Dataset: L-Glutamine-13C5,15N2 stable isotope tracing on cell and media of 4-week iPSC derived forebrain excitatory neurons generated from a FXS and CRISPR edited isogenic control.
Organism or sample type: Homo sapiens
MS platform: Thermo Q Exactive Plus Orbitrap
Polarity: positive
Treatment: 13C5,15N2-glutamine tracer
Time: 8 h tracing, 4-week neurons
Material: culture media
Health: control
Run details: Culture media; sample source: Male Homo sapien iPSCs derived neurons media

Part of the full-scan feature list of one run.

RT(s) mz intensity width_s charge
537 141.051 5.9e4 46 -
537 653.051 5.0e4 10 -
537 197.129 5.0e4 45 -
537 630.070 5.0e4 16 -
537 168.077 4.8e4 30 -
537 171.146 4.8e4 14 -
537 123.092 3.8e4 17 -
538 489.115 6.7e5 14 1
538 234.025 5.1e5 16 -
538 216.015 4.4e5 17 -
538 245.113 1.6e5 17 -
538 145.063 1.2e5 16 -
538 429.040 1.0e5 17 -
538 343.165 1.0e5 13 -
538 632.066 9.1e4 16 -
538 312.002 9.0e4 13 -
538 249.999 8.0e4 14 -
538 156.991 7.2e4 29 -
538 422.036 6.1e4 15 -
538 227.125 5.8e4 7 -
538 135.061 3.9e4 10 -
540 609.086 4.6e5 17 1
540 423.079 2.4e5 12 -
540 204.087 2.4e5 20 -
540 290.021 2.0e5 17 -
540 445.061 1.5e5 12 -
540 213.040 1.1e5 12 -
540 612.090 9.3e4 19 -
540 353.185 7.3e4 7 -
540 169.063 5.6e4 17 -
540 215.094 4.8e4 17 -
540 195.017 4.7e4 7 -
540 325.056 4.3e4 9 -
541 205.084 6.0e5 17 1
541 187.073 3.3e5 16 -
541 388.181 1.4e5 32 -
541 260.053 6.0e4 12 -
541 275.039 6.0e4 7 -
541 192.033 5.9e4 26 -
541 119.090 5.7e4 74 -
541 186.113 5.5e4 39 -
541 140.071 5.2e4 186 -
541 82.014 5.2e4 9 -
541 188.092 4.3e4 12 -
543 211.084 7.3e5 17 -
543 104.071 7.1e5 41 -
543 353.062 1.8e5 10 -
543 608.089 1.6e5 19 -
543 631.069 1.4e5 19 -
543 214.969 9.8e4 19 -
543 498.219 7.9e4 12 -
543 615.154 7.8e4 20 -
543 212.106 6.7e4 22 -
543 191.066 6.2e4 16 -
543 633.066 5.0e4 12 -
543 81.018 4.7e4 30 -
544 324.059 1.7e5 17 -
544 375.044 9.2e4 12 -
544 279.686 7.2e4 20 -
544 124.044 5.1e4 17 -
544 186.197 4.0e4 30 -
546 128.954 1.3e5 25 -
546 330.073 1.2e5 28 -
546 149.060 7.5e4 26 -
546 310.216 6.9e4 19 -
546 185.165 4.6e4 10 -
546 113.060 4.3e4 7 -
546 103.076 3.9e4 12 -
546 160.181 3.2e4 7 -
546 182.118 3.2e4 16 -
547 87.092 6.3e5 84 -
547 89.108 2.8e5 30 -
547 115.089 2.4e5 26 -
547 250.051 2.3e5 12 -
547 204.134 1.1e5 7 -
547 381.079 9.7e4 7 -
547 157.074 8.8e4 25 -
547 207.972 7.3e4 9 -
547 175.119 6.8e4 9 -
547 600.283 6.5e4 13 -
547 271.144 5.8e4 7 -
547 355.988 5.6e4 7 -
547 260.072 5.6e4 16 -
547 245.015 5.5e4 9 -
547 275.171 4.7e4 7 -
547 178.059 4.0e4 10 -
547 194.154 3.1e4 10 -
548 74.061 7.3e5 43 -
548 111.075 9.1e4 30 -
548 347.074 8.4e4 12 -
548 270.148 6.5e4 26 -
548 120.056 5.5e4 39 -
548 366.109 4.3e4 17 -
548 178.108 3.9e4 15 -
550 241.986 1.2e5 12 -
550 159.149 1.1e5 48 -
550 205.022 9.8e4 12 -
550 262.151 8.3e4 7 -
550 246.049 6.9e4 12 -
550 232.140 6.7e4 7 -
